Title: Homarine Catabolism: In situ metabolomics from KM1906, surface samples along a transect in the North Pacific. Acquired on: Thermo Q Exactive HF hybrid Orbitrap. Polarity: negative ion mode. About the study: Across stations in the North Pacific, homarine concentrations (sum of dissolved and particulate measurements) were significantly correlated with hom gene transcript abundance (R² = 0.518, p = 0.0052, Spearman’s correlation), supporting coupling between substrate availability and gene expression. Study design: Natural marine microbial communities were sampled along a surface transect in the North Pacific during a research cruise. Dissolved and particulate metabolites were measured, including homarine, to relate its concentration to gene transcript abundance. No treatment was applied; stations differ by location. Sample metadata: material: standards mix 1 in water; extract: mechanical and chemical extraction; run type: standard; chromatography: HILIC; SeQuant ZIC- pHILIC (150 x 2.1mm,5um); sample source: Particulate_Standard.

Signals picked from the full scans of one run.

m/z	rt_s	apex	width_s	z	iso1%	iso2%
123.978	516	5.2e4	31	-	-	-
150.066	516	1.3e5	5	-	-	-
275.104	516	1.3e5	18	-	-	-
81.045	516	1.1e5	23	-	-	-
206.163	516	8.0e4	36	-	-	-
128.034	517	2.9e5	22	-	-	-
295.120	517	1.2e5	18	-	-	-
164.034	517	6.6e4	18	-	-	-
164.071	517	6.3e4	10	-	-	-
265.148	517	5.3e4	8	-	-	-
61.000	519	2.7e5	8	-	-	-
123.901	519	2.4e5	37	-	-	-
212.130	519	1.1e5	9	-	-	-
273.883	519	6.5e4	13	-	-	-
72.008	519	5.0e4	5	-	-	-
61.017	520	2.0e5	8	-	-	-
80.916	520	6.2e4	6	-	-	-
269.249	520	5.1e4	18	-	-	-
112.998	520	5.1e4	17	-	-	-
61.036	520	5.0e4	10	-	-	-
127.075	520	4.9e4	17	-	-	-
221.154	520	4.8e4	8	-	-	-
61.115	521	1.3e5	38	-	-	-
238.025	521	8.2e4	12	-	-	-
227.057	523	5.9e4	16	-	-	-
201.076	523	5.9e4	13	-	-	-
518.152	524	6.1e4	6	-	-	-
202.048	525	3.0e5	15	-	-	-
242.041	525	1.2e5	19	-	-	-
171.102	525	6.6e4	17	-	-	-
298.914	525	6.3e4	16	-	-	-
350.861	525	6.1e4	14	-	-	-
95.024	525	5.7e4	7	-	-	-
227.077	526	9.8e4	23	-	-	-
135.044	526	6.2e4	13	-	-	-
103.998	526	4.8e4	6	-	-	-
249.970	526	4.3e4	9	-	-	-
130.040	526	2.0e5	11	-	-	-
120.056	526	1.7e5	15	-	-	-
198.078	526	6.6e4	7	-	-	-
88.987	526	5.8e4	29	-	-	-
383.122	527	1.1e5	14	-	-	-
354.032	528	3.3e5	15	1	18	-
121.051	528	1.5e5	8	-	-	-
157.086	528	5.9e4	12	-	-	-
91.029	529	2.6e5	14	-	-	-
188.938	529	6.7e4	30	-	-	-
206.046	529	6.1e4	11	-	-	-
124.049	530	9.4e4	8	-	-	-
156.954	530	6.2e4	21	-	-	-
339.200	531	6.2e4	15	-	-	-
228.932	531	5.6e4	16	-	-	-
228.069	532	9.3e4	39	-	-	-
474.843	532	6.8e4	7	-	-	-
358.881	533	7.7e4	24	-	-	-
308.013	533	6.6e4	10	-	-	-
99.044	533	6.4e4	15	-	-	-
145.051	534	3.1e5	5	-	-	-
65.013	534	2.7e5	8	-	-	-
92.024	534	2.6e5	10	-	-	-
68.013	534	2.6e5	4	-	-	-
82.040	534	2.0e5	4	-	-	-
163.062	534	2.0e5	5	-	-	-
65.997	534	1.9e5	6	-	-	-
105.045	534	1.8e5	14	-	-	-
123.055	534	1.7e5	14	-	-	-
136.051	534	1.7e5	12	-	-	-
148.051	534	1.7e5	15	-	-	-
150.066	534	1.5e5	13	-	-	-
134.035	534	1.2e5	28	-	-	-
124.051	534	1.1e5	6	-	-	-
110.035	534	1.0e5	6	-	-	-
107.024	534	8.9e4	12	-	-	-
137.035	534	7.0e4	19	-	-	-
188.093	534	6.4e4	23	-	-	-
474.286	534	5.5e4	5	-	-	-
99.925	535	7.3e4	14	-	-	-
151.039	535	7.1e4	69	-	-	-
125.035	535	7.0e4	8	-	-	-
350.860	535	6.8e4	10	-	-	-
339.904	535	6.1e4	12	-	-	-
312.899	536	8.1e4	17	-	-	-
234.932	536	7.3e4	16	-	-	-
109.941	536	4.7e4	5	-	-	-
123.978	536	4.3e4	6	-	-	-
211.912	536	1.5e5	9	-	-	-
297.153	536	7.1e4	22	-	-	-
335.902	536	6.3e4	9	-	-	-
229.071	536	5.1e4	8	-	-	-
236.953	536	4.8e4	5	-	-	-
157.011	537	8.9e4	13	-	-	-
72.008	538	7.8e4	12	-	-	-
315.055	538	7.7e4	10	-	-	-
209.090	539	3.4e5	20	-	-	-
146.024	539	7.8e4	128	-	-	-
103.039	539	6.2e4	6	-	-	-
145.097	539	6.0e4	10	-	-	-
273.883	540	7.0e4	29	-	-	-
118.040	541	1.2e5	14	-	-	-
135.035	541	6.9e4	34	-	-	-
363.071	541	5.5e4	6	-	-	-
329.025	542	2.1e5	16	-	-	-
340.000	542	1.0e5	15	-	-	-
136.936	542	7.9e4	19	-	-	-
63.961	542	5.5e4	56	-	-	-
123.901	543	1.8e5	89	-	-	-
170.996	543	1.1e5	21	-	-	-
263.053	543	7.5e4	13	-	-	-
107.049	543	6.2e4	14	-	-	-
93.017	543	5.6e4	6	-	-	-
124.024	543	4.6e4	34	-	-	-
289.032	544	2.2e5	13	-	-	-
273.055	544	1.5e5	11	-	-	-
165.041	544	1.3e5	23	-	-	-
137.071	544	1.1e5	14	-	-	-
166.033	544	1.0e5	14	-	-	-
339.004	544	9.5e4	15	-	-	-
192.911	544	9.3e4	39	-	-	-
154.086	544	5.9e4	10	-	-	-
61.001	545	2.9e5	7	-	-	-
255.044	545	1.1e5	14	-	-	-
397.207	545	7.1e4	14	-	-	-
123.978	545	4.7e4	10	-	-	-
167.057	546	1.1e5	7	-	-	-
212.017	546	1.1e5	39	-	-	-
227.079	546	1.0e5	27	-	-	-
153.017	546	7.3e4	13	-	-	-
339.200	546	6.4e4	8	-	-	-
169.098	546	5.3e4	6	-	-	-
198.954	546	5.1e4	4	-	-	-
481.008	546	3.6e5	12	1	25	-
61.998	546	2.3e5	102	-	-	-
259.039	546	2.2e5	15	-	-	-
439.051	546	1.8e5	16	-	-	-
558.985	546	1.2e5	14	-	-	-
351.007	546	8.2e4	6	-	-	-
351.066	546	5.8e4	10	-	-	-
132.056	547	3.6e5	5	-	-	-
145.051	547	2.6e5	6	-	-	-
65.013	547	2.2e5	5	-	-	-
82.029	547	2.0e5	6	-	-	-
159.066	547	1.6e5	14	-	-	-
374.137	547	1.5e5	10	-	-	-
186.020	547	1.3e5	16	-	-	-
249.083	547	1.1e5	19	-	-	-
229.065	547	1.1e5	17	-	-	-
122.034	547	9.3e4	7	-	-	-
138.066	547	9.1e4	14	-	-	-
196.903	547	7.8e4	53	-	-	-
100.039	547	7.2e4	36	-	-	-
244.048	547	7.0e4	9	-	-	-
225.051	547	6.9e4	6	-	-	-
560.876	547	4.9e4	5	-	-	-
415.981	548	1.5e5	22	-	-	-
173.081	548	1.3e5	84	-	-	-
215.049	548	8.4e4	13	-	-	-
117.928	549	1.8e5	132	-	-	-
168.049	550	9.1e4	31	-	-	-
212.132	551	1.3e5	52	-	-	-
203.092	551	1.1e5	72	-	-	-
414.876	551	7.3e4	14	-	-	-
63.961	551	6.7e4	16	-	-	-
227.076	553	8.6e4	10	-	-	-
171.066	555	1.5e5	25	-	-	-
99.044	555	6.5e4	19	-	-	-
143.070	555	5.4e4	5	-	-	-
91.029	556	3.2e5	5	-	-	-
130.040	556	1.9e5	5	-	-	-
120.056	556	1.8e5	7	-	-	-
92.024	556	1.8e5	5	-	-	-
105.045	556	1.7e5	5	-	-	-
163.062	556	1.6e5	5	-	-	-
157.051	556	1.6e5	6	-	-	-
136.050	556	1.5e5	5	-	-	-
121.051	556	1.4e5	8	-	-	-
134.035	556	1.2e5	5	-	-	-
186.078	556	1.2e5	3	-	-	-
122.035	556	1.1e5	3	-	-	-
111.055	556	8.1e4	11	-	-	-
107.024	556	7.3e4	7	-	-	-
111.019	556	6.3e4	5	-	-	-
154.086	556	6.3e4	10	-	-	-
109.941	556	4.8e4	6	-	-	-
81.045	556	1.1e5	5	-	-	-
65.997	556	9.5e4	13	-	-	-
227.057	556	4.8e4	6	-	-	-
300.904	557	5.7e4	27	-	-	-
206.046	557	5.1e4	17	-	-	-
398.873	557	4.6e4	9	-	-	-
105.935	558	8.0e4	67	-	-	-
198.954	558	5.9e4	19	-	-	-
107.049	558	4.5e4	12	-	-	-
316.981	559	1.5e5	19	-	-	-
61.017	560	2.1e5	8	-	-	-
137.033	560	1.2e5	15	-	-	-
333.995	560	5.9e4	14	-	-	-
238.007	561	7.7e4	19	-	-	-
166.956	561	6.0e4	38	-	-	-
239.003	562	2.3e5	18	-	-	-
334.992	563	2.6e5	18	-	-	-
